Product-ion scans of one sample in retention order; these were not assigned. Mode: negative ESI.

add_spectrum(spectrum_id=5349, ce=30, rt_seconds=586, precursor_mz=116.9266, mz_array=np.array([116.9267, 100.9242, 99.9240, 99.0069, 90.0079, 74.0227, 73.0277, 59.0120]), intensity_array=np.array([100, 2, 15, 2, 1, 1, 14, 1]))

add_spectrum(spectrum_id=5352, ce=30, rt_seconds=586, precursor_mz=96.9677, mz_array=np.array([96.9678, 78.9572]), intensity_array=np.array([17, 100]))

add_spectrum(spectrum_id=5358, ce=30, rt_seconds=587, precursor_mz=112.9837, mz_array=np.array([112.9838, 96.0070, 86.0226, 85.0275, 72.0070, 71.0231, 69.0328, 68.9939, 58.0279]), intensity_array=np.array([3, 2, 3, 11, 10, 10, 11, 100, 2]))

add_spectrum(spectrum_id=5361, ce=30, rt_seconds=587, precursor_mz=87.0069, mz_array=np.array([87.0069, 67.6543, 67.6501, 59.0120, 55.5312]), intensity_array=np.array([100, 14, 9, 3, 2]))

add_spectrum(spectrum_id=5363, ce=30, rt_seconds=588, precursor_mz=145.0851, mz_array=np.array([145.0852, 128.0335, 119.0235, 118.0393, 115.9189, 102.0540, 102.0330, 101.9498, 101.0589, 100.0831, 99.0797, 99.0433, 83.0484, 81.0327, 68.9190, 61.9866]), intensity_array=np.array([71, 2, 3, 32, 8, 10, 15, 3, 32, 4, 100, 2, 39, 3, 9, 4]))

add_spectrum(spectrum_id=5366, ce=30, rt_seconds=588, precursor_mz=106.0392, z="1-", mz_array=np.array([106.0392, 87.9235, 66.0161, 65.9967, 65.0127, 64.0175, 64.0049]), intensity_array=np.array([100, 1, 1, 3, 24, 12, 3]))

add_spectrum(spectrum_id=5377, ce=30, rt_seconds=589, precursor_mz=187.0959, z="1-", mz_array=np.array([187.0958, 175.9401, 169.0851, 160.0500, 159.8770, 143.1059, 141.8663, 133.0385, 126.0988, 125.0953, 116.9266, 115.9188, 100.9313, 99.9239, 97.0639, 61.9866, 59.0121]), intensity_array=np.array([84, 3, 6, 6, 21, 5, 32, 3, 7, 100, 8, 12, 3, 22, 7, 11, 7]))

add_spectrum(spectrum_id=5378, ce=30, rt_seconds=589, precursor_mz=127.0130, mz_array=np.array([127.0130, 110.0227, 86.0228, 85.0389, 84.0434, 83.0484, 82.0280, 68.0896]), intensity_array=np.array([100, 6, 13, 38, 11, 6, 42, 5]))

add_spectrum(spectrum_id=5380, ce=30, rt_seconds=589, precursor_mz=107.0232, mz_array=np.array([107.0235, 90.0078, 79.0282, 68.9281, 66.0158, 65.9967, 65.0127, 64.0049]), intensity_array=np.array([22, 4, 3, 4, 4, 27, 100, 11]))

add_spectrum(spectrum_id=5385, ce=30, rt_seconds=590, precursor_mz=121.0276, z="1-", mz_array=np.array([121.0276, 108.0199, 95.0232, 94.0279, 93.0328, 82.0154, 79.0284, 67.0284, 66.0331]), intensity_array=np.array([100, 1, 1, 16, 1, 1, 2, 2, 1]))

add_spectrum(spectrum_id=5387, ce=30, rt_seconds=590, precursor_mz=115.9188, mz_array=np.array([115.9188, 99.9239, 99.0067, 98.0229, 90.0079, 89.0124, 74.0229, 73.0277, 72.0435, 59.0119]), intensity_array=np.array([100, 79, 6, 3, 4, 6, 6, 62, 2, 3]))

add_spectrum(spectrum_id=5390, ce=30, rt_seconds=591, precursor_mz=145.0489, mz_array=np.array([145.0490, 142.0397, 131.8583, 127.0748, 119.0231, 118.0392, 115.9185, 105.0437, 102.0539, 102.0328, 101.0588, 100.9314, 100.0828, 99.0796, 84.0514, 83.0483, 81.0323, 65.0127, 59.0118]), intensity_array=np.array([53, 3, 3, 3, 11, 64, 15, 3, 12, 13, 55, 3, 12, 100, 4, 69, 4, 4, 3]))

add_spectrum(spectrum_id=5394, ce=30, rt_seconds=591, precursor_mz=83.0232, mz_array=np.array([83.0232, 67.9998]), intensity_array=np.array([100, 1]))

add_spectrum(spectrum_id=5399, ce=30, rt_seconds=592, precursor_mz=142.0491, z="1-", mz_array=np.array([142.0491, 116.0234, 114.0540, 100.0382, 99.0433, 85.0278]), intensity_array=np.array([100, 6, 7, 7, 7, 6]))

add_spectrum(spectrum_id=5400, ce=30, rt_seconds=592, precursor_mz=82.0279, mz_array=np.array([82.0280, 72.8942, 67.9997, 66.9574, 65.9967, 64.0174, 56.0000]), intensity_array=np.array([100, 3, 5, 6, 5, 5, 4]))

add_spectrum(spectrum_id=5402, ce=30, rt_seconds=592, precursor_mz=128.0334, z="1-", mz_array=np.array([128.0334, 101.0223, 86.0228, 85.0276, 82.0280]), intensity_array=np.array([100, 3, 1, 10, 3]))

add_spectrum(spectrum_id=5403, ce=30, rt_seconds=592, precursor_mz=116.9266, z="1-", mz_array=np.array([116.9266, 100.9240, 99.9239, 99.0069, 90.0078, 74.0228, 73.0277, 72.0072, 69.0945]), intensity_array=np.array([100, 2, 15, 1, 1, 1, 14, 1, 1]))

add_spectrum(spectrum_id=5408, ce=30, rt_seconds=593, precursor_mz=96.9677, mz_array=np.array([96.9678, 78.9572]), intensity_array=np.array([18, 100]))

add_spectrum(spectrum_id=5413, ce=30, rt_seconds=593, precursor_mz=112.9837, mz_array=np.array([112.9839, 96.0071, 86.0228, 85.0275, 72.0073, 71.0231, 69.0326, 68.9939]), intensity_array=np.array([3, 3, 3, 9, 6, 4, 4, 100]))

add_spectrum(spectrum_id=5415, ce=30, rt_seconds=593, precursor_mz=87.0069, mz_array=np.array([87.0069, 60.9756, 59.0119]), intensity_array=np.array([100, 2, 3]))

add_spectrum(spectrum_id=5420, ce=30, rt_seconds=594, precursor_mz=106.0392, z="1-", mz_array=np.array([106.0392, 79.0282, 65.9967, 65.0127, 64.0175]), intensity_array=np.array([100, 1, 3, 24, 9]))

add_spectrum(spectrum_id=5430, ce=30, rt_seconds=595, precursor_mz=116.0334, mz_array=np.array([116.0335, 99.9239, 99.0069, 98.0228, 90.0079, 89.0125, 74.0229, 73.0277, 72.0437, 65.0127]), intensity_array=np.array([10, 100, 10, 4, 4, 4, 6, 92, 3, 4]))

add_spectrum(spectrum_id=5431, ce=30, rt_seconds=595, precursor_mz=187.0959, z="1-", mz_array=np.array([187.0958, 175.9397, 169.0851, 160.0495, 159.8771, 143.1056, 141.8663, 133.0391, 129.9343, 126.0986, 125.0953, 116.9266, 115.9187, 107.0484, 99.9239, 97.0641, 84.9366, 79.9555, 61.9866, 59.0121]), intensity_array=np.array([82, 4, 5, 7, 20, 4, 31, 3, 4, 5, 100, 9, 12, 22, 23, 7, 3, 7, 7, 9]))

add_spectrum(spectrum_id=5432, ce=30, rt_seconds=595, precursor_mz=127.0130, mz_array=np.array([127.0130, 94.0124, 86.0228, 85.0387, 85.0278, 84.0436, 83.0484, 82.0281]), intensity_array=np.array([100, 6, 14, 44, 6, 17, 9, 51]))

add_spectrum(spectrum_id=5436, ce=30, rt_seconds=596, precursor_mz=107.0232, mz_array=np.array([107.0237, 90.0079, 79.0280, 66.0159, 65.9967, 65.0127, 64.0049]), intensity_array=np.array([18, 4, 3, 4, 25, 100, 9]))

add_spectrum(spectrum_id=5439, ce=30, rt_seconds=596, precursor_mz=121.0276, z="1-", mz_array=np.array([121.0276, 108.0198, 95.0230, 94.0280, 93.0324, 79.0283, 67.0282, 66.0330, 65.9966, 61.9865]), intensity_array=np.array([100, 1, 1, 16, 1, 2, 1, 1, 1, 1]))

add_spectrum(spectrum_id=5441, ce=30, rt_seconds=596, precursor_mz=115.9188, mz_array=np.array([115.9188, 100.9242, 99.9239, 99.0069, 98.0228, 89.0125, 88.0386, 74.0228, 73.0277, 72.0436]), intensity_array=np.array([100, 1, 63, 6, 3, 2, 3, 5, 52, 3]))

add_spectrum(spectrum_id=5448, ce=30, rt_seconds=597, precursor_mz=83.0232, mz_array=np.array([83.0232, 82.9523]), intensity_array=np.array([100, 12]))

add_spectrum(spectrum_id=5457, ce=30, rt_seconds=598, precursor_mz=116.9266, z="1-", mz_array=np.array([116.9266, 100.9241, 99.9239, 99.0065, 90.0079, 74.0228, 73.0277, 69.0958]), intensity_array=np.array([100, 2, 15, 1, 1, 1, 11, 1]))

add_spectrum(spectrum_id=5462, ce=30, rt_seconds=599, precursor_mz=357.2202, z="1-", mz_array=np.array([357.2207, 319.9880, 177.1070, 177.0485, 99.9236, 97.0233, 78.9571, 68.9008]), intensity_array=np.array([100, 2, 3, 3, 4, 2, 4, 11]))

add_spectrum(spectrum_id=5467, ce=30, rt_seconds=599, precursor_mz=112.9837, mz_array=np.array([112.9837, 97.9296, 85.0276, 72.0072, 71.0233, 71.0119, 69.0329, 68.9940]), intensity_array=np.array([8, 3, 9, 6, 3, 2, 11, 100]))

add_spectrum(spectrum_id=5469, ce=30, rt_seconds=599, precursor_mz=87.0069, mz_array=np.array([87.0069, 85.1387, 72.7231, 67.6553, 67.6514, 59.0119]), intensity_array=np.array([100, 2, 2, 5, 36, 4]))

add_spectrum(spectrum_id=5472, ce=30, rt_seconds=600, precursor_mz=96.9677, mz_array=np.array([96.9678, 78.9572]), intensity_array=np.array([20, 100]))

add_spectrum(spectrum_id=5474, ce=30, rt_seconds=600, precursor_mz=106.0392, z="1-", mz_array=np.array([106.0392, 65.9967, 65.0127, 64.0175, 64.0049]), intensity_array=np.array([100, 4, 26, 12, 3]))

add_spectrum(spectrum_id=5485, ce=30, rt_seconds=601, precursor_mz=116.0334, mz_array=np.array([116.0331, 99.9239, 99.0067, 98.0229, 90.0079, 89.0127, 74.0230, 73.0277, 72.0435, 65.0127, 59.0120]), intensity_array=np.array([9, 100, 7, 4, 6, 6, 8, 77, 4, 2, 4]))

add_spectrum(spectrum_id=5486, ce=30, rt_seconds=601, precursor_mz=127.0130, mz_array=np.array([127.0130, 86.0227, 85.0388, 84.0436, 82.0279]), intensity_array=np.array([100, 8, 28, 20, 42]))

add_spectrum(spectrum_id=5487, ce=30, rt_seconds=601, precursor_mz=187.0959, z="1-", mz_array=np.array([187.0958, 169.0849, 160.0500, 159.8769, 143.1056, 141.8663, 133.0387, 126.0985, 125.8706, 125.0953, 116.9269, 115.9190, 107.0483, 100.9315, 99.9239, 97.0638, 79.9554, 68.9319, 61.9865, 59.0121]), intensity_array=np.array([82, 5, 8, 20, 3, 36, 4, 7, 3, 100, 6, 9, 14, 3, 16, 4, 5, 2, 10, 9]))

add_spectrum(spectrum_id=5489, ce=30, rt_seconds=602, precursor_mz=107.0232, mz_array=np.array([107.0236, 90.0078, 66.0161, 66.0079, 65.9967, 65.0127, 64.0050]), intensity_array=np.array([18, 5, 4, 4, 23, 100, 10]))

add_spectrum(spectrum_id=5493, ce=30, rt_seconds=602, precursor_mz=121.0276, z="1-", mz_array=np.array([121.0276, 108.0197, 95.0232, 94.0279, 93.0326, 79.0283, 67.0285, 66.0330, 65.9965, 61.9865]), intensity_array=np.array([100, 1, 1, 17, 1, 2, 2, 1, 1, 1]))

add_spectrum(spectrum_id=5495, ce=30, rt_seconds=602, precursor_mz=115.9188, mz_array=np.array([115.9188, 99.9239, 99.0066, 98.0228, 90.0079, 89.0126, 88.0386, 74.0228, 73.0277, 70.0183]), intensity_array=np.array([100, 67, 4, 1, 4, 5, 1, 6, 44, 1]))

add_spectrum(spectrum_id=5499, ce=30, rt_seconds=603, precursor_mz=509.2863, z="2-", mz_array=np.array([509.2859, 450.2976, 282.2508, 281.2473, 227.0314, 190.9266, 152.9940, 78.9571]), intensity_array=np.array([49, 9, 13, 100, 5, 2, 16, 3]))

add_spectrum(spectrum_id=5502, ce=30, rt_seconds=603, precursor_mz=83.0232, mz_array=np.array([83.0232, 82.9523]), intensity_array=np.array([100, 14]))

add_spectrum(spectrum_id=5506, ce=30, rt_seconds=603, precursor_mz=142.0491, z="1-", mz_array=np.array([142.0492, 116.0237, 115.0285, 100.0381, 99.0432, 67.0179]), intensity_array=np.array([100, 7, 6, 5, 10, 4]))

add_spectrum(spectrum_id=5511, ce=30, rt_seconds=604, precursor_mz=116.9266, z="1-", mz_array=np.array([116.9266, 100.9240, 99.9239, 99.0070, 90.0079, 74.0227, 73.0277]), intensity_array=np.array([100, 2, 16, 1, 1, 1, 12]))

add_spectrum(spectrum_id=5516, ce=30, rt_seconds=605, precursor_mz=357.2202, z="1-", mz_array=np.array([357.2210, 345.1416, 225.7431, 224.0643, 204.1315, 193.9148, 192.1477, 151.9279]), intensity_array=np.array([100, 3, 5, 3, 3, 3, 3, 3]))

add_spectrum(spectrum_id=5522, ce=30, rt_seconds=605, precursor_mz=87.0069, mz_array=np.array([87.0069, 68.8277, 65.4420, 64.8088, 61.5347, 59.0120]), intensity_array=np.array([100, 11, 2, 2, 2, 3]))

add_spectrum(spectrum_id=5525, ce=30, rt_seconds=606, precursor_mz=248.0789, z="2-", mz_array=np.array([335.4887, 248.0787, 204.9308, 202.0723, 201.8978, 200.4994, 184.9992, 184.5027, 184.0000, 177.4956, 176.9924, 171.9811, 162.3088, 158.9375, 116.9267, 115.9188, 100.9317, 99.9236, 79.9555, 70.1430, 61.9866, 60.8329]), intensity_array=np.array([1, 100, 1, 1, 1, 1, 1, 7, 21, 1, 3, 1, 1, 1, 1, 2, 1, 3, 1, 1, 4, 1]))

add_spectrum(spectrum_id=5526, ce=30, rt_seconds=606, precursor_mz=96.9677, mz_array=np.array([96.9678, 78.9572]), intensity_array=np.array([17, 100]))

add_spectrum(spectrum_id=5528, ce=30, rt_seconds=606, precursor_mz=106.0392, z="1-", mz_array=np.array([106.0392, 79.0282, 65.9967, 65.0127, 64.0175, 64.0049]), intensity_array=np.array([100, 1, 2, 25, 10, 2]))

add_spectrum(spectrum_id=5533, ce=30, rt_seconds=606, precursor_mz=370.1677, mz_array=np.array([353.0468, 284.1392, 283.1361, 277.0163, 252.1128, 251.1098, 156.9947, 93.0327, 79.9556]), intensity_array=np.array([3, 12, 100, 7, 3, 28, 46, 24, 3]))

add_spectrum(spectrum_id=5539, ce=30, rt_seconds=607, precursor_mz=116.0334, mz_array=np.array([116.0335, 100.9239, 99.9239, 99.0069, 89.0126, 88.0386, 74.0229, 73.0277]), intensity_array=np.array([9, 3, 100, 6, 4, 2, 4, 62]))

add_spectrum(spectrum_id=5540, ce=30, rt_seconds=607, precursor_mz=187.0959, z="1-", mz_array=np.array([187.0957, 175.9397, 169.0853, 160.0497, 159.8770, 143.1050, 141.8663, 141.1265, 126.0986, 125.0953, 116.9266, 115.9189, 107.0484, 99.9470, 99.9239, 97.0641, 79.9556, 61.9866, 59.0121]), intensity_array=np.array([81, 3, 5, 6, 30, 6, 46, 3, 5, 100, 7, 12, 18, 3, 22, 6, 6, 14, 11]))

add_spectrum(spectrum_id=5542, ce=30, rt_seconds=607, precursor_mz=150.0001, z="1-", mz_array=np.array([150.0001, 136.0151, 123.0545, 123.0181, 118.8976, 109.0388, 108.0548, 108.0436, 108.0185, 107.0483, 101.0226, 92.9272, 91.0282, 83.0232, 71.0119, 67.0283, 65.9966, 65.0127, 59.0119]), intensity_array=np.array([100, 3, 1, 3, 1, 4, 2, 1, 2, 2, 1, 1, 1, 1, 1, 2, 1, 1, 1]))

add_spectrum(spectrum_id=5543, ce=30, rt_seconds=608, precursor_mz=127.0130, mz_array=np.array([127.0130, 86.0229, 85.0388, 84.0436, 83.0484, 82.0279, 68.9314, 67.9719, 59.9414]), intensity_array=np.array([100, 13, 24, 11, 7, 48, 39, 6, 6]))

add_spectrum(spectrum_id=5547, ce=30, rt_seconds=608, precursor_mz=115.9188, mz_array=np.array([115.9189, 99.9239, 99.0069, 90.0079, 89.0126, 88.0383, 74.0229, 73.0277, 72.0436, 59.0119]), intensity_array=np.array([100, 59, 4, 2, 2, 1, 3, 35, 1, 2]))

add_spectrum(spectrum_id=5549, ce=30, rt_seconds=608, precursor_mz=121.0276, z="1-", mz_array=np.array([121.0276, 108.0197, 95.0231, 94.0280, 93.0328, 79.0281, 67.0282, 66.0331, 65.9967, 61.9866]), intensity_array=np.array([100, 2, 1, 15, 1, 1, 1, 1, 1, 1]))

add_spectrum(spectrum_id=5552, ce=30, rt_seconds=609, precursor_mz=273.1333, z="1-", mz_array=np.array([171.9893, 96.9581]), intensity_array=np.array([20, 100]))

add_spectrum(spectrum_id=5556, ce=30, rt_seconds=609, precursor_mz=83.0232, mz_array=np.array([83.0232, 68.2381, 67.9998]), intensity_array=np.array([100, 1, 1]))

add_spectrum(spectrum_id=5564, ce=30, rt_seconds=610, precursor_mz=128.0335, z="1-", mz_array=np.array([128.0334, 101.0224, 85.0276, 84.0439, 82.0278]), intensity_array=np.array([100, 2, 8, 1, 2]))

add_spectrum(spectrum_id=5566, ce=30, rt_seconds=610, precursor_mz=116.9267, mz_array=np.array([116.9266, 100.9242, 99.9239, 99.0070, 90.0079, 74.0229, 73.0277, 72.0069, 69.0955]), intensity_array=np.array([100, 2, 16, 1, 1, 1, 10, 1, 1]))

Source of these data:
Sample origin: Homo sapiens
Treatment: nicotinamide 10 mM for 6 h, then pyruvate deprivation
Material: colorectal cancer cells
Method: negative mode, HSS T3 reversed phase
Genotype: wild type (negative control shRNA)
Time: 72 h pyruvate deprivation
Strain: RKO
Project: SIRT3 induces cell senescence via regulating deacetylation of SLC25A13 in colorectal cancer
